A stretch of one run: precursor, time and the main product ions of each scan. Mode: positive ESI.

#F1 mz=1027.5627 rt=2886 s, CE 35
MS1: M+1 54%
465.348 [0.02], 563.292 [0.05], 564.399 [0.04], 815.487 [0.37], 816.441 [1.00], 824.503 [0.03], 896.474 [0.01], 897.589 [0.01], 1010.535 [0.03]

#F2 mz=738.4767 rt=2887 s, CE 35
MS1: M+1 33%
253.280 [0.05], 313.880 [0.07], 328.260 [0.28], 329.266 [0.10], 359.210 [0.08], 407.370 [0.08], 412.241 [0.07], 438.206 [0.05], 459.660 [0.05], 538.332 [0.41], 539.412 [1.00], 574.371 [0.05], 590.454 [0.06], 607.325 [0.26], 608.387 [0.20], 626.238 [0.05], 668.571 [0.05], 670.597 [0.05], 671.656 [0.06], 673.097 [0.06], 702.002 [0.10], 721.489 [0.31]

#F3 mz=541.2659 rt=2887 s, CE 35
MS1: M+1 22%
235.192 [0.04], 263.055 [0.07], 313.172 [0.17], 314.240 [0.04], 330.194 [0.22], 331.235 [0.09], 348.194 [0.43], 349.343 [0.09], 358.083 [0.12], 359.081 [0.14], 376.136 [1.00], 377.123 [0.21], 410.269 [0.12], 411.308 [0.12], 428.163 [0.11], 477.290 [0.28], 478.270 [0.11], 495.273 [0.04], 505.166 [0.13], 506.131 [0.06], 523.238 [0.45], 524.338 [0.20]

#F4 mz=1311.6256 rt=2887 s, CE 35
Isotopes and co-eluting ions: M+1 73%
510.201 [0.31], 571.310 [0.44], 629.266 [0.33], 665.349 [0.33], 679.314 [0.36], 746.643 [0.53], 762.941 [0.27], 813.477 [0.32], 900.542 [0.33], 1022.470 [0.60], 1032.984 [0.71], 1049.170 [0.27], 1063.484 [0.34], 1094.939 [0.27], 1106.615 [0.39], 1189.280 [1.00], 1227.483 [0.31], 1242.882 [0.28], 1248.343 [0.28], 1253.125 [0.64], 1280.656 [0.40], 1292.649 [0.66]

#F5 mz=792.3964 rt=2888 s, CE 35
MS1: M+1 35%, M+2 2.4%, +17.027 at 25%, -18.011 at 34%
365.249 [0.14], 420.282 [0.10], 433.101 [0.12], 450.257 [0.13], 468.326 [0.38], 478.253 [0.14], 496.299 [0.73], 507.211 [0.21], 514.342 [0.42], 524.102 [0.12], 533.436 [0.20], 551.603 [0.37], 552.435 [0.61], 561.489 [0.09], 564.318 [0.27], 581.276 [0.20], 582.345 [0.13], 599.280 [0.24], 609.396 [0.49], 627.399 [1.00], 679.227 [0.18], 774.258 [0.28]

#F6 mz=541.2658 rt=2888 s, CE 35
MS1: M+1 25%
235.144 [0.03], 263.025 [0.07], 313.202 [0.14], 330.172 [0.18], 331.161 [0.10], 340.196 [0.04], 348.189 [0.42], 349.334 [0.08], 358.070 [0.13], 359.124 [0.15], 376.156 [1.00], 377.277 [0.20], 410.141 [0.10], 411.140 [0.14], 428.164 [0.10], 429.272 [0.03], 477.282 [0.24], 478.281 [0.09], 495.194 [0.05], 505.256 [0.14], 523.232 [0.42], 524.352 [0.16]

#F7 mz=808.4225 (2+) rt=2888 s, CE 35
277.143 [0.31], 296.124 [0.24], 385.151 [0.29], 541.275 [0.41], 554.183 [0.37], 596.416 [0.51], 612.341 [0.47], 647.421 [0.27], 649.588 [0.53], 666.307 [0.64], 673.341 [0.32], 677.583 [0.74], 691.574 [0.42], 695.174 [0.81], 744.862 [0.26], 789.463 [0.63], 790.521 [0.22], 791.412 [0.41], 814.157 [0.21], 848.658 [0.58], 907.919 [1.00], 910.465 [0.41]

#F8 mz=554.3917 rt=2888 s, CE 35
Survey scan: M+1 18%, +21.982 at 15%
215.217 [0.02], 229.140 [0.06], 281.086 [0.01], 326.190 [0.13], 328.211 [0.05], 340.163 [0.01], 342.255 [0.09], 352.234 [0.01], 353.253 [0.01], 361.178 [0.02], 389.046 [0.04], 394.013 [0.02], 411.260 [0.16], 423.277 [0.03], 439.192 [1.00], 451.113 [0.02], 536.341 [0.04], 537.368 [0.01]

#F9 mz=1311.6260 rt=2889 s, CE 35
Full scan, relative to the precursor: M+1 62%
571.048 [0.23], 822.671 [0.22], 876.383 [0.42], 906.640 [0.25], 926.249 [0.80], 987.825 [0.23], 1009.933 [0.31], 1032.670 [0.24], 1070.305 [0.34], 1088.837 [0.30], 1093.651 [0.23], 1094.692 [0.29], 1099.742 [0.47], 1111.224 [0.28], 1145.459 [0.41], 1151.969 [0.32], 1168.531 [0.25], 1181.808 [0.38], 1188.397 [0.30], 1282.332 [0.26], 1292.548 [0.80], 1293.770 [1.00]

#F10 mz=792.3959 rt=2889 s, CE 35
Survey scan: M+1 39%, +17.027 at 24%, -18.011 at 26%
337.074 [0.12], 365.136 [0.18], 383.282 [0.12], 420.172 [0.11], 433.148 [0.12], 450.362 [0.10], 451.391 [0.12], 468.191 [0.31], 478.290 [0.16], 496.208 [0.83], 507.308 [0.28], 514.230 [0.33], 533.205 [0.15], 551.285 [0.19], 552.383 [0.63], 564.191 [0.22], 581.348 [0.24], 599.433 [0.15], 609.254 [0.87], 627.269 [1.00], 679.346 [0.23], 774.442 [0.32]

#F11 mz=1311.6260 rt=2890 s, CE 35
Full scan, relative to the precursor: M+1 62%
644.511 [0.32], 703.390 [0.29], 890.822 [0.39], 909.682 [0.35], 914.318 [0.29], 1008.437 [0.35], 1033.307 [0.32], 1068.887 [0.35], 1141.019 [0.32], 1180.517 [0.55], 1181.868 [0.66], 1219.924 [0.53], 1227.338 [0.32], 1232.209 [0.63], 1246.931 [0.41], 1250.666 [0.32], 1255.501 [0.68], 1268.767 [0.32], 1272.015 [0.74], 1281.665 [0.38], 1294.570 [1.00], 1295.364 [0.32]

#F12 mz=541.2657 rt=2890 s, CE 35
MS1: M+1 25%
227.055 [0.04], 262.987 [0.06], 313.156 [0.13], 330.187 [0.20], 331.150 [0.08], 340.250 [0.05], 348.205 [0.37], 349.223 [0.10], 358.138 [0.14], 359.166 [0.14], 360.156 [0.04], 376.153 [1.00], 377.204 [0.17], 410.154 [0.10], 411.253 [0.16], 428.125 [0.12], 477.252 [0.27], 478.281 [0.09], 495.225 [0.05], 505.235 [0.11], 523.218 [0.35], 524.349 [0.17]

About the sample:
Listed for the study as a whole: food metagenome, blank sample
Instrument: LTQ-FT (Thermo Fisher Scientific)
Run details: organism: food metagenome; food: Natto
Project: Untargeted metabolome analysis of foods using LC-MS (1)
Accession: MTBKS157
